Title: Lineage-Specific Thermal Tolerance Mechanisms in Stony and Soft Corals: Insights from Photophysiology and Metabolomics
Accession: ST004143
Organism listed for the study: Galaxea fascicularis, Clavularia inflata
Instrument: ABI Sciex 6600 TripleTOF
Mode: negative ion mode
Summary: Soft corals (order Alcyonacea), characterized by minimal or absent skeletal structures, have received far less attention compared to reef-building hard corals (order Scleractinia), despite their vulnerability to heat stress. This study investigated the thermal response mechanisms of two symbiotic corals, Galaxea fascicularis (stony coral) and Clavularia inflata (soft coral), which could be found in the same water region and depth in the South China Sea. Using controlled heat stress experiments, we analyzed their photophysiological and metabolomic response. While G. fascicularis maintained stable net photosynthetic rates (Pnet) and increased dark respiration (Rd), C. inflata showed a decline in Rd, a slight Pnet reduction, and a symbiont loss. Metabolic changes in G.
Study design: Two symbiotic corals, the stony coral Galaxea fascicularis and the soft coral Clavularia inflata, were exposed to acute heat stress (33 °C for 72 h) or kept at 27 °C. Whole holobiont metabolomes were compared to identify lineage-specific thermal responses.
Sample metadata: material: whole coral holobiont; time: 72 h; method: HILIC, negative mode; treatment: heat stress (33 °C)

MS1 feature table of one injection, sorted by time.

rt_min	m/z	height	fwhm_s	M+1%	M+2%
0.39	479.354	9.9e3	3	-	-
0.39	659.453	9.0e3	2	-	-
0.39	291.126	8.6e3	3	-	-
0.39	683.452	8.5e3	2	-	-
0.39	645.468	8.4e3	2	-	-
0.39	486.157	7.6e3	3	-	-
0.39	191.046	7.4e3	3	-	-
0.39	545.662	7.2e3	2	-	-
0.39	829.655	7.0e3	2	-	-
0.39	588.400	6.9e3	2	-	-
0.39	604.346	6.7e3	3	-	-
0.39	690.127	6.3e3	3	-	-
0.39	143.004	6.1e3	3	-	-
0.39	389.170	6.0e3	3	-	-
0.39	685.347	5.2e3	3	-	-
0.39	423.290	5.2e3	2	-	-
0.39	595.140	5.1e3	3	-	-
0.39	647.327	5.0e3	3	-	-
0.39	507.387	4.2e3	3	-	-
0.39	657.438	4.0e3	2	-	-
0.39	373.104	3.2e3	4	-	-
0.39	269.006	3.1e3	3	-	-
0.39	1056.519	2.4e3	4	-	-
0.40	321.210	3.2e4	3	-	-
0.40	361.114	2.7e4	4	-	-
0.40	476.165	1.3e4	3	-	-
0.40	391.115	1.1e4	4	-	-
0.40	136.004	4.1e3	6	-	-
0.40	275.131	3.7e3	3	-	-
0.40	472.170	3.2e3	3	-	-
0.41	337.204	2.9e4	3	20	-
0.41	263.132	2.8e4	4	-	-
0.41	182.046	1.0e4	4	-	-
0.41	364.923	7.4e3	2	-	-
0.41	508.181	6.6e3	4	-	-
0.41	178.880	6.1e3	3	-	-
0.41	415.185	4.9e3	4	-	-
0.41	447.275	4.7e3	3	-	-
0.41	347.122	4.5e3	4	-	-
0.41	180.878	3.5e3	3	-	-
0.41	381.121	2.8e3	4	-	-
0.41	451.115	2.2e3	4	-	-
0.42	723.506	2.6e4	3	44	-
0.42	493.333	2.6e4	3	28	-
0.42	606.426	2.4e4	5	-	-
0.42	140.035	1.9e4	5	-	-
0.42	491.319	1.8e4	3	38	-
0.42	381.231	1.7e4	3	20	-
0.42	677.465	1.6e4	3	-	-
0.42	325.129	1.5e4	3	-	-
0.42	477.302	1.3e4	4	31	-
0.42	251.131	1.2e4	3	-	-
0.42	637.395	1.1e4	3	38	-
0.42	279.163	1.0e4	4	-	-
0.42	277.147	9.9e3	6	-	-
0.42	899.432	8.9e3	3	-	-
0.42	419.245	8.5e3	4	-	-
0.42	603.412	7.8e3	5	-	-
0.42	463.286	7.8e3	3	-	-
0.42	637.313	6.9e3	4	-	-
0.42	264.310	6.9e3	4	-	-
0.42	751.536	6.7e3	3	46	-
0.42	365.071	6.2e3	3	-	-
0.42	346.111	6.2e3	4	-	-
0.42	531.299	5.5e3	3	-	-
0.42	350.123	5.4e3	6	-	-
0.42	721.490	5.2e3	3	-	-
0.42	693.459	5.2e3	3	-	-
0.42	156.067	3.5e3	4	-	-
0.42	462.147	3.3e3	4	-	-
0.42	480.284	3.3e3	3	-	-
0.42	349.104	3.2e3	6	-	-
0.42	374.141	3.2e3	3	-	-
0.42	253.028	2.9e3	3	-	-
0.42	390.151	2.9e3	4	-	-
0.42	126.020	2.7e3	3	-	-
0.42	291.162	2.5e3	3	-	-
0.42	292.252	2.1e3	3	-	-
0.43	237.115	3.0e4	4	11	-
0.43	695.474	2.4e4	4	40	18
0.43	421.122	2.4e4	4	23	-
0.43	235.099	1.5e4	4	-	-
0.43	245.085	1.4e4	6	-	-
0.43	665.426	1.1e4	4	-	-
0.43	413.144	9.1e3	3	-	-
0.43	307.157	8.5e3	5	-	-
0.43	767.531	8.1e3	3	-	-
0.43	157.901	8.0e3	4	-	-
0.43	242.855	7.8e3	4	-	-
0.43	233.084	7.0e3	5	-	-
0.43	641.420	6.9e3	4	46	-
0.43	627.405	6.6e3	4	38	-
0.43	425.256	6.5e3	3	-	-
0.43	613.393	5.5e3	3	-	-
0.43	871.403	5.4e3	3	-	-
0.43	365.161	5.1e3	4	-	-
0.43	471.941	5.0e3	4	-	-
0.43	555.299	4.8e3	3	-	-
0.43	553.282	4.8e3	3	-	-
0.43	277.046	4.4e3	4	-	-
0.43	537.360	3.8e3	3	-	-
0.43	380.134	3.1e3	4	-	-
0.43	335.188	2.9e3	3	-	-
0.43	365.197	2.4e3	3	-	-
0.43	326.088	2.0e3	3	-	-
0.44	247.100	3.0e4	4	15	-
0.44	311.783	3.5e3	3	-	-
0.44	667.448	3.1e3	3	-	-
0.45	353.200	2.8e4	5	16	-
0.45	195.069	2.2e4	4	-	-
0.45	247.073	1.6e4	7	-	-
0.45	203.081	1.4e4	8	-	-
0.45	294.061	7.2e3	5	-	-
0.45	334.101	5.5e3	4	-	-
0.45	739.499	5.3e3	4	-	-
0.45	469.281	4.1e3	3	-	-
0.45	388.113	3.8e3	3	-	-
0.47	279.125	2.5e4	4	15	-
0.47	585.451	1.9e4	3	-	-
0.47	397.224	1.8e4	3	-	-
0.47	199.881	1.4e4	6	-	-
0.47	198.040	1.3e4	4	-	-
0.47	481.296	1.2e4	4	30	-
0.47	638.451	1.1e4	3	-	-
0.47	285.017	1.1e4	3	-	-
0.47	323.088	1.1e4	4	-	-
0.47	443.176	9.7e3	3	-	-
0.47	305.141	9.1e3	3	-	-
0.47	415.123	8.6e3	4	-	-
0.47	583.433	8.5e3	5	-	-
0.47	154.050	8.1e3	6	-	-
0.47	434.026	7.1e3	3	-	-
0.47	348.897	6.0e3	6	-	-
0.47	226.829	5.6e3	4	-	-
0.47	248.071	5.5e3	3	-	-
0.47	587.104	5.2e3	3	-	-
0.47	313.996	4.9e3	4	-	-
0.47	504.161	4.8e3	4	-	-
0.47	401.142	4.5e3	3	-	-
0.47	151.076	4.4e3	3	-	-
0.47	309.067	4.2e3	4	-	-
0.47	189.067	3.6e3	4	-	-
0.47	507.313	3.0e3	4	-	-
0.47	423.012	2.3e3	3	-	-
0.47	629.417	2.3e3	4	-	-
0.48	169.013	3.2e4	4	-	-
0.48	221.084	3.2e4	3	-	-
0.48	166.050	2.7e4	8	8	-
0.48	359.184	2.5e4	3	-	-
0.48	555.406	2.3e4	3	34	-
0.48	317.174	1.7e4	4	-	-
0.48	301.179	1.3e4	3	-	-
0.48	345.206	1.2e4	3	-	-
0.48	441.249	1.2e4	3	-	-
0.48	582.391	1.2e4	3	-	-
0.48	319.940	1.1e4	3	-	-
0.48	317.942	1.0e4	3	-	-
0.48	263.095	8.5e3	5	-	-
0.48	152.035	7.7e3	5	-	-
0.48	308.123	7.1e3	3	-	-
0.48	397.150	6.8e3	3	-	-
0.48	365.927	6.2e3	3	-	-
0.48	120.009	5.9e3	4	-	-
0.48	252.049	5.9e3	4	-	-
0.48	527.372	4.8e3	3	-	-
0.48	317.044	4.6e3	3	-	-
0.48	438.805	4.5e3	6	-	-
0.48	440.803	2.5e3	4	-	-
0.49	647.244	2.0e4	3	-	-
0.49	217.097	1.6e4	5	-	-
0.49	303.197	1.4e4	5	-	-
0.49	181.013	1.2e4	3	-	-
0.49	163.049	1.1e4	4	-	-
0.49	312.065	9.7e3	4	-	-
0.49	405.092	5.2e3	3	-	-
0.49	459.149	5.1e3	3	-	-
0.49	441.140	4.1e3	3	-	-
0.50	240.033	2.6e4	4	-	-
0.50	133.004	1.8e4	3	-	-
0.50	643.221	1.6e4	3	-	-
0.50	617.198	1.3e4	3	-	-
0.50	122.996	1.2e4	3	-	-
0.50	586.451	1.1e4	4	32	-
0.50	560.871	6.5e3	3	-	-
0.50	346.772	6.0e3	5	-	-
0.50	432.084	5.8e3	3	-	-
0.51	230.092	3.3e4	5	-	-
0.51	321.072	2.5e4	5	-	-
0.51	727.472	2.5e4	3	-	-
0.51	191.045	1.6e4	3	-	-
0.51	304.202	1.5e4	3	-	-
0.51	196.023	1.3e4	5	-	-
0.51	96.009	7.9e3	3	-	-
0.52	183.055	2.2e4	3	-	-
0.52	274.070	2.1e4	3	-	-
0.52	262.071	1.9e4	4	-	-
0.52	231.076	1.9e4	3	-	-
0.52	186.055	1.9e4	3	-	-
0.52	292.081	1.9e4	3	-	-
0.52	246.078	1.7e4	3	-	-
0.52	302.139	1.5e4	3	-	-
0.52	274.002	1.4e4	5	-	-
0.52	732.500	1.4e4	5	-	-
0.52	283.263	1.4e4	3	-	-
0.52	243.076	1.4e4	5	-	-
0.52	202.050	1.3e4	3	-	-
0.52	223.068	1.2e4	4	-	-
0.52	171.057	1.2e4	3	-	-
0.52	227.047	1.1e4	3	-	-
0.52	256.239	1.1e4	2	-	-
0.52	200.034	9.8e3	3	-	-
0.52	335.086	9.2e3	8	-	-
0.52	230.012	9.1e3	5	-	-
0.52	261.057	9.1e3	4	-	-
0.52	99.925	8.5e3	5	-	-
0.52	159.056	7.8e3	3	-	-
0.52	114.935	6.9e3	5	-	-
0.52	122.024	6.9e3	4	-	-
0.52	261.084	6.9e3	5	-	-
0.52	157.123	6.6e3	4	-	-
0.52	710.500	6.5e3	4	-	-
0.52	173.035	6.2e3	3	-	-
0.53	829.593	2.6e4	3	-	-
0.53	1065.555	2.6e4	3	-	-
0.53	207.014	2.1e4	6	-	-
0.53	209.019	1.2e4	3	-	-
0.53	100.933	8.4e3	5	-	-
0.54	774.549	3.2e4	4	-	-
0.54	124.040	3.1e4	5	-	-
0.54	337.102	3.0e4	4	-	-
0.54	191.996	2.6e4	3	-	-
0.54	244.073	1.5e4	4	-	-
0.55	125.662	2.0e4	3	-	-
0.55	421.105	1.6e4	3	-	-
0.55	744.507	1.6e4	3	-	-
0.56	258.123	2.8e4	4	-	-
0.56	175.024	2.0e4	4	-	-
0.57	575.427	1.6e4	3	-	-
0.57	201.066	1.6e4	3	-	-
0.57	934.527	1.4e4	3	-	-
0.57	166.013	1.2e4	3	-	-
0.58	682.466	2.8e4	4	-	-
0.58	684.483	2.6e4	4	-	-
0.58	291.161	2.3e4	3	-	-
0.58	349.058	2.1e4	3	-	-
0.58	308.089	2.1e4	4	-	-
0.58	907.519	1.9e4	2	-	-
0.58	983.521	1.4e4	3	-	-
0.58	525.192	1.4e4	4	-	-
0.58	284.990	1.3e4	3	-	-
0.59	379.112	2.7e4	5	-	-
0.59	355.156	1.7e4	6	-	-
0.59	98.025	1.0e4	4	-	-
0.62	286.092	2.9e4	3	-	-
0.62	381.127	2.9e4	5	-	-
0.62	238.071	2.6e4	4	-	-
0.62	248.092	2.2e4	3	-	-
0.62	390.154	2.1e4	3	-	-
0.63	249.085	3.2e4	3	-	-
0.64	291.134	3.3e4	3	-	-
0.64	796.546	2.9e4	6	-	-
0.66	930.604	3.3e4	3	-	-
0.66	537.302	2.4e4	8	33	-
0.66	597.324	2.2e4	5	-	-
0.66	764.545	2.2e4	6	-	-
0.66	780.583	2.0e4	6	-	-
0.66	882.647	1.4e4	5	37	-
0.66	551.337	9.0e3	5	-	-
0.66	730.460	8.8e3	3	-	-
0.66	904.589	6.9e3	3	-	-
0.66	762.525	6.8e3	6	-	-
0.66	876.604	4.9e3	3	-	-
0.67	1017.571	3.3e4	3	60	36
0.67	958.556	3.2e4	5	44	-
0.67	671.509	2.9e4	3	-	-
0.67	818.578	2.7e4	6	-	-
0.67	794.577	2.0e4	5	-	-
0.67	846.607	2.0e4	6	-	-
0.67	766.558	1.9e4	5	-	-
0.67	790.546	1.9e4	6	-	-
0.67	896.633	1.6e4	5	-	-
0.67	888.441	1.4e4	5	48	-
0.67	839.566	1.4e4	5	-	-
0.67	933.550	1.3e4	5	-	-
0.67	886.428	1.3e4	4	49	-
0.67	955.536	1.2e4	5	49	-
0.67	878.607	1.2e4	5	-	-
0.67	629.344	1.2e4	5	39	-
0.67	822.560	1.1e4	4	53	-
0.67	485.272	1.1e4	6	-	-
0.67	911.563	9.9e3	3	-	-
0.67	707.495	9.6e3	5	58	-
0.67	563.318	8.9e3	3	-	-
0.67	679.466	8.5e3	6	-	-
0.67	1021.565	8.4e3	5	-	-
0.67	734.508	7.6e3	5	-	-
0.67	1015.555	7.0e3	3	-	-
0.67	594.507	5.1e3	3	-	-
0.67	418.321	4.2e3	3	-	-
0.68	810.639	3.2e4	6	48	9
0.68	931.537	3.1e4	6	-	-
0.68	744.481	2.9e4	7	-	-
0.68	870.614	2.6e4	3	53	-
0.68	808.625	1.8e4	6	47	-
0.68	991.556	1.5e4	5	71	59
0.68	792.557	1.4e4	5	64	-
0.68	681.481	1.2e4	5	-	-
0.68	951.542	1.1e4	5	-	-
0.68	579.225	1.1e4	3	-	-
0.68	738.518	1.0e4	4	-	-
0.68	807.566	9.0e3	5	-	-
0.68	278.247	8.6e3	3	-	-
0.68	308.293	8.5e3	3	-	-
0.68	820.577	8.5e3	3	-	-
0.68	909.548	8.0e3	6	-	-
0.68	784.546	7.5e3	4	-	-
0.68	644.486	7.4e3	3	-	-
0.68	884.619	7.0e3	3	-	-
0.68	898.618	6.2e3	3	-	-
0.68	908.594	6.2e3	5	-	-
0.68	709.512	6.0e3	5	-	-
0.68	874.621	4.9e3	4	-	-
0.68	180.031	3.2e3	8	-	-
0.69	782.608	1.9e4	6	48	-
0.69	796.624	1.1e4	6	-	-
0.69	390.293	4.6e3	4	-	-
0.69	94.980	4.3e3	6	-	-
0.70	253.095	2.6e4	7	-	-
0.70	739.290	2.6e4	4	-	-
0.70	565.212	2.1e4	8	25	-
0.70	76.970	1.5e4	6	-	-
0.70	171.011	1.2e4	4	-	-
0.70	210.039	1.0e4	8	-	-
0.70	806.571	9.1e3	4	-	-
0.70	287.111	4.5e3	3	-	-
0.70	219.174	4.1e3	10	-	-
0.70	554.299	3.4e3	5	-	-
0.70	71.014	3.2e3	3	-	-
0.70	600.399	2.5e3	5	-	-
0.71	726.542	2.6e4	6	37	-
0.71	220.876	1.1e4	3	-	-
0.71	168.012	8.9e3	5	-	-
0.71	551.196	8.7e3	3	-	-
0.71	489.303	8.6e3	7	-	-
0.71	491.318	8.4e3	6	37	-
0.71	767.527	8.3e3	6	-	-
0.71	952.547	7.8e3	5	56	-
0.71	873.633	6.7e3	5	-	-
0.71	1020.549	6.0e3	4	-	-
0.71	600.299	5.7e3	6	-	-
0.71	194.044	5.4e3	6	-	-
0.71	164.034	5.1e3	10	-	-
0.71	126.002	5.0e3	4	-	-
0.71	744.267	4.2e3	3	-	-
0.71	201.066	4.0e3	6	-	-
0.71	628.427	3.9e3	8	-	-
0.71	710.512	3.6e3	5	-	-
0.72	815.528	2.1e4	5	-	-
0.72	297.136	1.9e4	4	-	-
0.72	712.532	1.9e4	6	40	30
0.72	460.281	1.6e4	3	32	-
0.72	765.516	1.3e4	3	54	-
0.72	435.323	1.2e4	5	-	-
0.72	437.338	9.2e3	5	-	-
0.72	682.479	6.6e3	6	-	-
0.72	294.066	6.2e3	3	-	-
0.72	98.024	5.7e3	10	-	-
0.72	739.499	5.4e3	5	-	-
0.72	125.024	4.4e3	8	-	-
0.72	552.290	3.9e3	3	-	-
0.72	821.568	3.7e3	5	-	-
0.72	463.285	3.5e3	5	-	-
0.72	175.009	3.1e3	5	-	-
0.72	111.008	3.0e3	10	-	-
0.72	115.040	2.2e3	8	-	-
0.74	572.270	3.2e4	5	45	-
0.74	432.249	3.0e4	4	-	-
0.74	406.124	2.5e4	5	24	-
0.74	297.099	2.3e4	3	-	-
0.74	138.055	1.4e4	3	-	-
0.74	439.355	1.4e4	4	-	-
0.74	653.463	1.4e4	3	59	-
0.74	157.122	1.2e4	8	-	-
0.74	113.024	1.1e4	8	-	-
0.74	523.253	1.1e4	6	-	-
0.74	95.952	9.6e3	3	-	-
0.74	686.499	9.5e3	3	-	-
0.74	185.045	7.3e3	7	-	-
0.74	674.499	7.1e3	3	-	-
0.74	97.029	6.5e3	8	-	-
0.74	274.002	6.3e3	7	-	-
0.74	994.533	6.2e3	6	56	-
0.74	171.138	6.2e3	8	-	-
0.74	468.390	5.5e3	4	-	-
0.74	152.035	5.4e3	6	-	-
0.74	520.327	5.2e3	4	-	-
0.74	278.109	4.8e3	5	-	-
0.74	248.018	4.7e3	6	-	-
0.74	143.107	4.3e3	8	-	-
0.74	169.013	4.3e3	6	-	-
